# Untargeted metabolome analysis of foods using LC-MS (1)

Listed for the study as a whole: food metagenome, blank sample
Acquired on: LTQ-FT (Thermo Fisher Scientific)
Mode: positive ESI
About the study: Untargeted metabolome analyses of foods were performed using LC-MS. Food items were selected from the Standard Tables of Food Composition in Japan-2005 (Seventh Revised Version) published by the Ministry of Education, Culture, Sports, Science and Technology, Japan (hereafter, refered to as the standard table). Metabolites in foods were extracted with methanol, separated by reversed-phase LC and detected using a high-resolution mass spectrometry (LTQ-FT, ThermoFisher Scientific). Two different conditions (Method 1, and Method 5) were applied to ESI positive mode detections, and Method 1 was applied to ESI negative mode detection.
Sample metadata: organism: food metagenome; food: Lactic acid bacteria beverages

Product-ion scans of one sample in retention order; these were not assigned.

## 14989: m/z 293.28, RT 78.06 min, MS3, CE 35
mz <- c(275.263, 251.260, 235.373, 231.291, 144.968, 123.257, 257.244, 197.083, 189.102, 94.945, 105.007, 167.029, 247.161, 179.384, 233.466, 149.067, 120.893, 191.051, 249.390, 98.725, 137.176)
intensity <- c(100, 27, 19, 15, 12, 11, 11, 11, 10, 10, 9, 9, 8, 7, 6, 6, 5, 5, 4, 3, 3)

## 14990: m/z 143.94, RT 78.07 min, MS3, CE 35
mz <- c(125.983)
intensity <- c(100)

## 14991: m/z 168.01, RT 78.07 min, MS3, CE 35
mz <- c(125.993, 150.058, 110.014, 127.016, 138.081, 149.454, 109.107, 107.987, 140.087, 122.003, 124.062, 97.506, 80.955)
intensity <- c(100, 88, 85, 43, 25, 22, 20, 18, 13, 11, 10, 4, 4)

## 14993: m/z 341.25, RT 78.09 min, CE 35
mz <- c(323.350, 121.019, 247.127, 211.014, 134.963)
intensity <- c(100, 4, 4, 4, 3)

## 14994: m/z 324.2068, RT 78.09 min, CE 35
mz <- c(268.122)
intensity <- c(100)

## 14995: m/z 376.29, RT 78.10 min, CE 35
mz <- c(341.348, 359.220, 312.985, 327.400, 318.905, 242.789, 288.991, 175.122, 299.192, 298.351, 268.214, 285.290, 137.056, 371.262)
intensity <- c(100, 84, 16, 15, 13, 12, 9, 9, 8, 8, 6, 5, 5, 3)

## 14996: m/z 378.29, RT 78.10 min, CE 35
mz <- c(360.182, 361.158, 329.000, 342.776, 288.985, 194.030, 368.673, 225.067, 133.003, 210.903, 262.229, 112.941, 322.892, 150.982, 215.162, 246.875, 348.329, 257.191, 320.024, 135.134, 249.906, 351.154, 223.003, 266.883, 127.127)
intensity <- c(100, 87, 24, 21, 20, 19, 16, 14, 11, 10, 9, 9, 8, 8, 7, 6, 5, 5, 5, 5, 4, 4, 4, 4, 3)

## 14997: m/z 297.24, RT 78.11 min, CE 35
mz <- c(279.158, 243.155, 261.026, 239.158, 183.091)
intensity <- c(100, 17, 13, 5, 4)

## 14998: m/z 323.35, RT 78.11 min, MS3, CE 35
mz <- c(305.242, 247.270, 245.388, 182.880, 161.197, 148.931, 130.904, 197.051, 219.127, 238.877, 180.973, 224.854, 193.055, 118.788, 279.337, 307.205, 151.331, 262.636, 209.443, 93.105, 267.195, 287.503)
intensity <- c(100, 22, 21, 19, 11, 11, 8, 7, 6, 6, 6, 5, 5, 5, 4, 4, 4, 4, 4, 4, 3, 3)

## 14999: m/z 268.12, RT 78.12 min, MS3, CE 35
mz <- c(212.177, 252.188)
intensity <- c(100, 10)

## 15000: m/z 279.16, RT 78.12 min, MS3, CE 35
mz <- c(261.279, 221.254, 187.204, 243.150, 168.977, 199.264, 95.029, 251.234, 237.150, 155.148, 177.173, 223.317, 135.034, 233.484, 140.702, 108.898, 197.057, 149.010, 179.302, 147.064, 145.297, 164.975, 159.004, 194.927, 183.018, 161.170, 174.829)
intensity <- c(100, 44, 28, 24, 22, 18, 17, 14, 14, 13, 11, 10, 10, 10, 10, 9, 8, 7, 7, 6, 6, 6, 5, 5, 5, 5, 3)

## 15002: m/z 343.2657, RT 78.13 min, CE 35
mz <- c(325.323, 229.244, 307.281, 249.154)
intensity <- c(100, 6, 4, 3)

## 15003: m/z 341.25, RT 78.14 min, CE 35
mz <- c(323.370, 305.210)
intensity <- c(100, 4)

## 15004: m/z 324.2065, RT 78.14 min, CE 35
mz <- c(268.163, 212.225)
intensity <- c(100, 3)

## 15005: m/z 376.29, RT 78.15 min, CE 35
mz <- c(341.205, 358.307, 359.145, 367.928, 288.273, 109.866, 231.292, 353.431, 345.059, 326.780, 272.022, 287.175, 355.235, 109.007, 216.070, 279.233, 119.138, 334.843, 172.907, 322.331, 284.322)
intensity <- c(100, 41, 39, 14, 12, 9, 9, 9, 9, 7, 7, 7, 7, 7, 7, 4, 4, 4, 4, 4, 3)

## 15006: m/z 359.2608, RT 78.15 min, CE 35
mz <- c(341.301, 251.292, 265.127, 247.087, 342.283, 317.845, 200.107, 269.207, 132.950)
intensity <- c(100, 22, 7, 5, 5, 4, 4, 4, 3)

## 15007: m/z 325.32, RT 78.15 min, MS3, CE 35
mz <- c(307.279, 247.164, 225.270, 211.176, 165.116, 97.044, 172.799, 151.128, 297.497, 167.238, 183.164, 181.118, 137.206, 193.138, 171.091, 123.092, 129.031, 265.335, 287.403, 241.062, 289.395, 279.065, 95.103, 169.139, 158.465, 239.360)
intensity <- c(100, 42, 24, 18, 17, 14, 11, 11, 9, 9, 8, 7, 6, 6, 6, 6, 6, 5, 4, 4, 4, 4, 4, 3, 3, 3)

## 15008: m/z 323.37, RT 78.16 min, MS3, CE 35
mz <- c(305.349, 295.325, 287.392, 149.294, 157.319, 198.910, 120.739, 169.191, 144.999, 241.423, 245.271, 108.939, 220.958, 163.338, 183.244, 281.540, 272.880, 135.124, 253.299, 239.245, 106.997, 201.204, 249.123, 104.910, 113.139, 177.055, 123.568, 195.208)
intensity <- c(100, 19, 17, 14, 12, 11, 11, 10, 10, 9, 9, 8, 8, 7, 7, 7, 7, 7, 6, 6, 5, 5, 4, 4, 4, 4, 3, 3)

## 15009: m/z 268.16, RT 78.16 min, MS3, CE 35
mz <- c(212.026, 252.125)
intensity <- c(100, 7)

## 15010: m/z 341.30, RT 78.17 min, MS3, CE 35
mz <- c(323.358, 233.179, 211.292, 251.071, 120.982, 247.191, 159.076, 217.185, 135.025, 231.136, 106.770, 171.050, 187.005, 248.285, 110.915, 313.161, 259.134, 251.688, 177.435, 299.236, 257.270)
intensity <- c(100, 26, 18, 16, 13, 11, 10, 10, 9, 9, 9, 8, 7, 6, 5, 4, 4, 4, 4, 4, 3)

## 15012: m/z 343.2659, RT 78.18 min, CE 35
mz <- c(325.273, 307.257)
intensity <- c(100, 3)

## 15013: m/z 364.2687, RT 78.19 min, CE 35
mz <- c(346.070, 347.215, 277.312, 127.093, 257.743, 329.130, 295.106, 183.142, 211.217, 121.076, 305.204, 267.921, 244.057, 306.162, 320.953, 333.137, 197.014, 166.970, 134.941, 297.169, 315.279, 199.193, 202.893, 234.951, 156.822)
intensity <- c(100, 37, 17, 11, 10, 8, 8, 7, 7, 6, 6, 6, 6, 5, 5, 5, 5, 4, 4, 4, 4, 4, 4, 4, 4)

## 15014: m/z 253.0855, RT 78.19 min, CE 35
mz <- c(235.109, 151.106, 217.163, 223.986, 155.035, 168.890, 127.086, 157.157, 244.721, 183.224, 120.916, 138.998, 238.180, 94.870, 129.009, 211.139, 220.988)
intensity <- c(100, 79, 46, 21, 19, 16, 16, 13, 12, 12, 10, 10, 6, 5, 4, 4, 3)

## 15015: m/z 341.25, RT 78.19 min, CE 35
mz <- c(323.374, 305.290, 245.147, 202.926, 338.657)
intensity <- c(100, 8, 7, 4, 3)

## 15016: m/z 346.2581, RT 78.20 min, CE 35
mz <- c(328.235, 310.999, 293.303, 275.276, 329.150, 211.094, 164.945, 216.865, 138.924, 235.185, 219.104, 290.273, 183.127, 184.937, 315.062, 267.184, 191.212, 195.177, 215.071, 243.039, 189.218, 155.006, 126.997, 223.137, 220.998, 179.155, 295.215, 209.269, 268.213, 119.985, 298.082, 136.980, 224.961, 301.215, 276.293)
intensity <- c(100, 96, 85, 40, 39, 27, 15, 15, 15, 14, 14, 14, 13, 11, 11, 11, 10, 9, 8, 7, 7, 7, 6, 6, 6, 6, 5, 5, 5, 5, 4, 4, 4, 3, 3)

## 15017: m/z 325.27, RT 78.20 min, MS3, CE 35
mz <- c(307.320, 247.269, 254.891, 289.254, 165.118, 157.055, 135.126, 151.083, 211.297, 123.069, 187.157, 162.984, 225.333, 136.974, 125.000, 109.013, 139.345, 305.005, 185.033, 227.046, 155.193, 215.421)
intensity <- c(100, 36, 20, 17, 14, 11, 10, 9, 9, 9, 8, 7, 7, 7, 6, 6, 6, 6, 4, 4, 4, 3)

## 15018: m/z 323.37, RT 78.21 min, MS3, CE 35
mz <- c(305.343, 277.213, 197.175, 168.959, 276.276, 245.173, 287.314, 149.117, 182.929, 133.009, 235.254, 194.052, 121.128, 205.270, 303.160, 157.135, 141.031, 217.138, 263.356, 185.095, 155.265, 135.212, 107.118, 173.308, 247.116, 279.581, 145.119, 188.782, 275.323, 175.212, 299.503, 280.939, 181.186, 192.901, 227.162, 165.133)
intensity <- c(100, 37, 26, 20, 18, 17, 16, 11, 9, 9, 9, 9, 9, 9, 7, 7, 6, 6, 6, 6, 6, 6, 5, 5, 5, 4, 4, 4, 4, 4, 4, 3, 3, 3, 3, 3)

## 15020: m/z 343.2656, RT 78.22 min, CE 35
mz <- c(325.311, 307.192)
intensity <- c(100, 3)

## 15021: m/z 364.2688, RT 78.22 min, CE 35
mz <- c(346.197, 347.192, 139.012, 205.070, 154.880, 328.863, 133.054, 274.151, 305.071, 135.016, 259.323, 265.165, 151.152, 277.120, 174.945, 219.152, 165.069, 287.301, 297.291, 239.267, 197.100, 333.671, 178.934, 149.137, 237.137, 314.916, 300.983, 186.913, 201.066, 295.047, 242.170, 297.891, 194.920)
intensity <- c(100, 57, 20, 19, 19, 18, 16, 14, 13, 13, 12, 12, 12, 11, 11, 10, 9, 9, 9, 8, 8, 8, 7, 6, 6, 6, 5, 5, 4, 4, 4, 3, 3)

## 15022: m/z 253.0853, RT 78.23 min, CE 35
mz <- c(235.191, 151.046, 225.099, 217.120, 210.807, 238.203, 116.905, 196.962, 154.813, 198.988, 188.980, 169.182, 207.131, 195.088, 231.763, 152.046, 139.103, 171.047, 154.038, 135.090, 105.006, 130.115)
intensity <- c(100, 67, 33, 28, 25, 17, 16, 15, 14, 12, 10, 9, 9, 9, 9, 6, 6, 5, 4, 4, 4, 3)

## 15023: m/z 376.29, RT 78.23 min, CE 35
mz <- c(341.365, 359.114, 327.363, 355.712, 299.129, 297.226, 230.888, 242.255, 313.150, 326.100, 305.082, 357.046, 247.122, 330.980)
intensity <- c(100, 26, 18, 8, 7, 7, 6, 5, 5, 4, 4, 4, 3, 3)

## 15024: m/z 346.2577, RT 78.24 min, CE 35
mz <- c(328.101, 329.081, 160.947, 297.329, 279.260, 293.316, 311.283, 275.115, 211.194, 199.020, 267.298, 255.186, 171.167, 197.086, 147.187, 131.141, 226.841, 283.102, 319.105, 99.128, 126.923, 134.929, 223.196, 252.100, 336.984, 163.119, 132.993, 209.247, 270.280, 286.099, 112.970)
intensity <- c(100, 53, 46, 43, 38, 32, 32, 30, 30, 25, 22, 22, 18, 15, 13, 11, 11, 10, 10, 8, 6, 6, 6, 5, 5, 5, 4, 4, 4, 3, 3)

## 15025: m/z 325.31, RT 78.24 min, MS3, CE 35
mz <- c(307.301, 247.301, 225.247, 128.963, 183.053, 211.107, 197.081, 155.024, 185.079, 151.045, 123.017, 158.869, 111.044, 137.007, 289.183, 297.287, 223.248, 249.174, 149.066, 282.914, 173.057)
intensity <- c(100, 26, 12, 11, 9, 8, 6, 6, 6, 6, 5, 5, 4, 4, 4, 4, 4, 4, 3, 3, 3)

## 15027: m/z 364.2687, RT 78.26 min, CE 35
mz <- c(346.137, 347.126, 319.055, 329.129, 197.157, 135.050, 305.171, 203.034, 292.135, 126.927, 121.121, 145.012, 235.116, 264.997, 257.169, 151.092, 193.228, 315.316, 248.995, 157.075, 287.870, 195.091, 133.146, 185.160, 241.148, 277.127, 207.080, 119.114)
intensity <- c(100, 42, 20, 20, 17, 16, 16, 15, 13, 12, 11, 11, 9, 7, 6, 6, 6, 5, 5, 5, 5, 4, 4, 4, 4, 3, 3, 3)

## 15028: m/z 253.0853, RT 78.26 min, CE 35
mz <- c(235.203, 150.910, 225.271, 217.081, 197.011, 238.097, 188.900, 154.943, 207.142, 123.123, 167.023, 234.213, 165.108, 211.191, 183.022, 179.216, 151.975, 192.925, 190.956, 160.866, 146.947, 204.846, 195.204, 156.969, 133.131, 236.213, 79.003, 94.860, 154.037, 139.082, 158.019)
intensity <- c(100, 83, 26, 17, 14, 12, 12, 11, 10, 10, 10, 9, 8, 8, 7, 6, 6, 5, 5, 5, 4, 4, 4, 4, 3, 3, 3, 3, 3, 3, 3)

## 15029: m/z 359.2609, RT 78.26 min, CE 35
mz <- c(341.260, 323.344, 310.154)
intensity <- c(100, 7, 3)

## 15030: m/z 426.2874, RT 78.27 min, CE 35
mz <- c(408.020, 134.999, 394.466, 357.164, 295.925)
intensity <- c(100, 63, 38, 18, 14)

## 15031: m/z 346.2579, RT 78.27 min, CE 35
mz <- c(328.311, 329.253, 310.246, 297.308, 241.233, 275.213, 237.202, 178.980, 181.179, 199.034, 257.180, 138.872, 233.185, 211.088, 187.228, 287.221, 134.971, 312.021, 234.837, 203.188, 131.133, 206.138, 267.219, 288.071, 161.153, 318.217)
intensity <- c(100, 32, 28, 20, 17, 16, 15, 14, 11, 10, 10, 9, 9, 8, 8, 7, 7, 6, 6, 4, 4, 4, 4, 3, 3, 3)

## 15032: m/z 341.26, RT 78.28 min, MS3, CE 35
mz <- c(323.328, 247.184, 251.454, 267.237, 313.170, 233.116, 167.234, 249.003, 158.817, 203.255, 193.207, 299.473, 263.106, 173.033, 271.238, 297.490)
intensity <- c(100, 32, 16, 13, 10, 8, 8, 7, 7, 6, 5, 5, 5, 4, 3, 3)

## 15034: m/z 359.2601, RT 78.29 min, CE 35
mz <- c(341.243, 251.217, 323.373, 273.128)
intensity <- c(100, 16, 4, 3)
